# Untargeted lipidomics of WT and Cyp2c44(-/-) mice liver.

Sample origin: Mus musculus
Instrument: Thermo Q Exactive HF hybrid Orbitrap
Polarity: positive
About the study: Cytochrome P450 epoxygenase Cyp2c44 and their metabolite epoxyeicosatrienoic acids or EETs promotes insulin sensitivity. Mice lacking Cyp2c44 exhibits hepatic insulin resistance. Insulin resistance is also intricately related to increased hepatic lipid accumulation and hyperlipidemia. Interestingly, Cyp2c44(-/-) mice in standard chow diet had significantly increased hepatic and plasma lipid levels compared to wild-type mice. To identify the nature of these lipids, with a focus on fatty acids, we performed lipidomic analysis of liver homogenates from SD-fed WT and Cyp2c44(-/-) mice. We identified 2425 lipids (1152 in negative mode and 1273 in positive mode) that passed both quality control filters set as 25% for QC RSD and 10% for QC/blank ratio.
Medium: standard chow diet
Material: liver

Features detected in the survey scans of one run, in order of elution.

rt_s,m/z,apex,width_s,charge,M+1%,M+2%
217,358.2952,2.8e6,11,1,22,-
217,428.3367,1.4e6,50,1,25,-
217,277.1798,1.3e6,9,-,-,-
217,323.2583,1.1e6,28,-,-,-
217,237.1123,1.0e6,8,-,-,-
218,500.2766,3.9e6,8,1,27,-
218,325.2739,2.0e6,9,1,22,-
218,427.2689,1.9e6,13,1,24,-
219,384.3106,1.9e6,10,1,25,-
219,367.2844,1.5e6,10,1,23,-
220,309.2790,3.3e6,8,1,20,-
220,327.2897,9.9e5,9,-,-,-
220,291.2684,9.8e5,8,-,-,-
220,211.1094,8.8e5,8,-,-,-
222,402.3214,8.9e5,18,1,29,-
223,369.2273,2.4e6,11,1,20,-
223,313.1437,2.1e6,7,1,19,-
224,267.1722,8.2e6,10,1,14,-
224,398.3264,2.3e6,10,1,24,-
224,300.2900,9.3e5,8,-,-,-
224,381.3000,9.3e5,11,-,-,-
225,330.2641,2.0e6,12,1,21,-
225,388.3058,1.0e6,62,-,-,-
228,468.3083,6.7e6,7,1,27,7
228,279.2320,3.3e6,12,1,19,-
228,343.2269,2.5e6,7,1,28,-
228,388.3210,1.5e6,8,1,28,-
228,414.3210,1.1e6,73,1,24,-
228,453.2781,9.6e5,7,-,-,-
229,434.2362,4.0e6,8,1,27,-
229,451.2617,1.8e6,7,1,28,-
229,310.2740,1.3e6,9,-,-,-
232,544.3387,1.6e6,7,1,36,-
233,340.2305,2.1e6,7,-,-,-
233,327.2319,1.7e6,9,1,25,-
234,342.3002,5.1e6,9,1,21,-
234,303.2318,4.2e6,8,1,22,-
234,314.3052,3.6e6,8,1,20,-
234,364.3208,2.5e6,8,1,25,-
234,325.2737,1.9e6,10,-,-,-
234,277.2161,1.5e6,7,1,23,-
235,295.2267,6.3e6,8,1,21,-
236,606.2950,5.0e6,7,1,36,12
237,1157.6525,1.1e6,6,1,89,-
237,370.2581,1.1e6,9,-,-,-
237,452.2770,9.1e5,7,-,-,-
238,568.0916,2.2e6,8,3,88,-
241,302.2688,9.8e5,6,-,-,-
242,388.2513,2.7e6,5,1,21,-
242,299.2579,1.4e6,8,-,-,-
243,279.1590,8.8e6,7,1,19,-
243,258.2791,4.5e6,7,1,18,-
243,360.3105,4.4e6,7,1,23,-
243,203.2232,2.2e6,105,-,-,-
243,405.2780,2.1e6,5,1,40,-
243,285.2211,1.8e6,8,1,20,-
243,378.2483,1.7e6,7,1,17,-
243,361.2218,1.0e6,5,-,-,-
243,205.0857,9.8e5,7,-,-,-
245,399.2502,6.8e6,5,1,18,-
245,385.2731,4.3e6,8,1,30,-
245,472.3419,4.3e6,5,1,34,-
245,548.2735,2.7e6,7,1,28,-
245,1576.8611,1.5e6,4,1,98,57
245,526.5074,9.9e5,5,-,-,-
245,526.0618,9.0e5,5,-,-,-
246,314.3051,5.3e6,8,1,24,-
246,374.2897,2.0e6,12,1,20,-
246,1019.6102,1.9e6,4,1,57,-
246,354.2997,1.6e6,6,-,-,-
247,554.3224,1.4e6,7,1,40,-
248,295.2266,4.5e6,7,1,22,-
248,1037.6575,1.5e6,5,1,55,-
248,544.0949,1.1e6,5,-,-,-
249,566.3215,7.0e6,6,1,33,-
249,1093.6241,3.1e6,5,1,71,25
249,582.2952,2.8e6,6,1,40,-
249,544.5695,1.5e6,8,-,-,-
249,277.2160,9.9e5,8,-,-,-
250,590.3211,6.1e6,5,1,31,9
250,1135.6710,3.6e6,4,1,73,23
250,606.2952,2.0e6,5,1,36,-
250,584.3701,1.2e6,5,-,-,-
251,337.2735,3.6e6,12,1,20,-
252,1063.6720,6.6e6,4,1,53,-
255,452.2764,9.3e6,6,1,21,4
255,558.2948,4.0e6,8,1,29,-
255,520.5549,2.2e6,6,-,-,-
255,517.3919,1.8e6,7,-,-,-
255,1061.6554,1.2e6,5,1,76,-
255,1051.1589,1.1e6,3,-,-,-
255,971.6104,1.0e6,4,1,63,-
256,520.1261,1.7e6,7,-,-,-
257,1021.6259,8.9e6,6,1,67,18
257,384.3466,1.3e6,8,1,26,-
258,448.3410,8.8e6,5,1,31,4
258,303.2316,6.9e6,17,1,23,-
258,1027.5789,6.3e6,6,1,61,20
258,1051.5788,4.3e6,6,1,64,27
258,442.3521,2.3e6,12,1,28,-
258,1003.5787,2.3e6,7,1,55,16
258,361.2732,2.1e6,6,1,25,-
259,548.2729,1.2e6,7,1,30,-
260,524.2739,9.8e5,6,-,-,-
261,414.3361,6.2e6,6,1,31,-
261,458.3836,1.6e6,10,1,29,-
262,592.3367,1.3e6,7,-,-,-
262,1069.6244,1.2e6,5,1,63,-
263,566.3215,6.9e6,6,1,27,-
263,1087.6717,2.4e6,5,1,60,21
263,582.2952,1.8e6,6,1,30,-
264,367.2840,1.3e6,11,1,20,-
264,955.5794,1.2e6,5,1,54,-
264,500.2738,1.1e6,5,-,-,-
265,321.2788,1.0e6,7,-,-,-
267,332.3313,4.1e6,6,1,24,-
270,1003.5788,1.5e6,5,-,-,-
270,281.2475,1.2e6,10,-,-,-
270,524.2735,9.0e5,8,-,-,-
271,1021.6263,5.6e6,5,1,57,18
271,558.2952,3.3e6,5,1,27,-
271,1047.6416,1.1e6,4,-,-,-
272,390.3363,5.9e6,5,1,27,-
273,508.3395,3.9e6,6,1,30,-
273,369.2998,3.6e6,8,1,23,-
273,386.3264,1.9e6,13,1,27,-
274,353.3050,9.4e5,13,-,-,-
274,411.3468,9.4e5,8,-,-,-
276,282.2792,6.6e6,11,1,20,-
276,702.4439,4.1e6,5,-,-,-
276,372.2291,1.2e6,5,-,-,-
277,444.3313,9.5e5,37,1,28,-
278,506.2533,1.7e6,5,-,-,-
278,500.2738,1.2e6,6,-,-,-
278,436.2539,1.2e6,54,-,-,-
278,345.2425,9.6e5,6,-,-,-
279,362.2691,5.0e6,6,1,24,-
279,604.3607,1.5e6,8,1,32,-
279,314.2689,1.5e6,12,-,-,-
279,456.3679,1.1e6,40,1,33,-
279,486.3787,9.6e5,49,1,28,-
281,420.2590,2.2e6,9,1,21,-
281,412.3416,2.0e6,20,1,28,-
281,425.2144,1.3e6,5,-,-,-
282,416.3521,1.6e6,6,-,-,-
282,1023.6422,9.0e5,4,-,-,-
283,528.3082,8.0e6,7,1,28,-
283,568.3373,6.8e6,6,1,29,-
283,1091.7031,3.4e6,4,1,67,-
283,584.3107,1.6e6,4,-,-,-
283,440.2768,1.5e6,7,1,25,-
283,395.3157,9.9e5,21,-,-,-
284,301.2163,1.1e6,13,-,-,-
285,297.2426,1.9e6,34,1,17,-
287,450.3575,9.2e5,6,-,-,-
288,297.2792,2.7e6,7,1,20,-
288,470.3837,1.5e6,39,-,-,-
288,314.3057,1.5e6,8,1,22,-
288,355.3210,8.9e5,6,-,-,-
291,596.3715,3.8e6,6,1,33,-
291,438.3576,1.9e6,6,1,30,-
291,426.3576,1.9e6,7,1,30,-
291,409.3312,9.7e5,10,-,-,-
292,330.3370,2.8e6,7,1,23,-
292,326.3785,9.1e5,4,-,-,-
292,341.3054,8.8e5,19,-,-,-
293,383.3158,1.2e6,8,-,-,-
293,534.3554,1.0e6,6,1,38,-
294,299.2583,2.2e6,18,1,20,-
294,508.3041,1.1e6,6,-,-,-
294,502.3736,9.4e5,12,1,32,-
295,284.3314,5.5e6,6,1,20,-
295,528.3083,4.8e6,6,1,31,-
295,440.3732,2.5e6,8,1,27,-
295,306.2641,2.4e6,4,-,-,-
295,289.2375,2.3e6,4,-,-,-
295,419.3135,1.7e6,12,-,-,-
295,354.3366,1.7e6,7,-,-,-
295,317.2477,1.0e6,7,-,-,-
295,423.3466,9.6e5,8,-,-,-
296,414.3578,9.1e6,11,1,26,-
296,397.3312,3.9e6,13,1,22,-
296,568.3376,2.3e6,6,1,35,-
297,466.2924,3.3e6,7,1,24,-
298,518.3206,6.6e6,6,1,27,-
298,309.2789,6.6e6,10,1,22,-
298,991.6732,4.9e6,4,1,56,-
298,570.3557,4.8e6,6,1,35,-
298,351.3257,3.7e6,6,1,25,-
298,534.2947,1.8e6,6,-,-,-
298,369.3362,1.6e6,6,-,-,-
298,381.3000,9.6e5,31,-,-,-
300,392.3522,4.1e6,7,1,29,-
300,390.2671,2.7e6,6,-,-,-
300,407.2935,1.8e6,6,-,-,-
300,424.3414,1.5e6,7,-,-,-
300,317.2111,1.4e6,4,-,-,-
301,372.3108,2.6e6,10,1,25,-
301,506.3594,1.8e6,5,1,39,-
301,430.3527,1.3e6,19,-,-,-
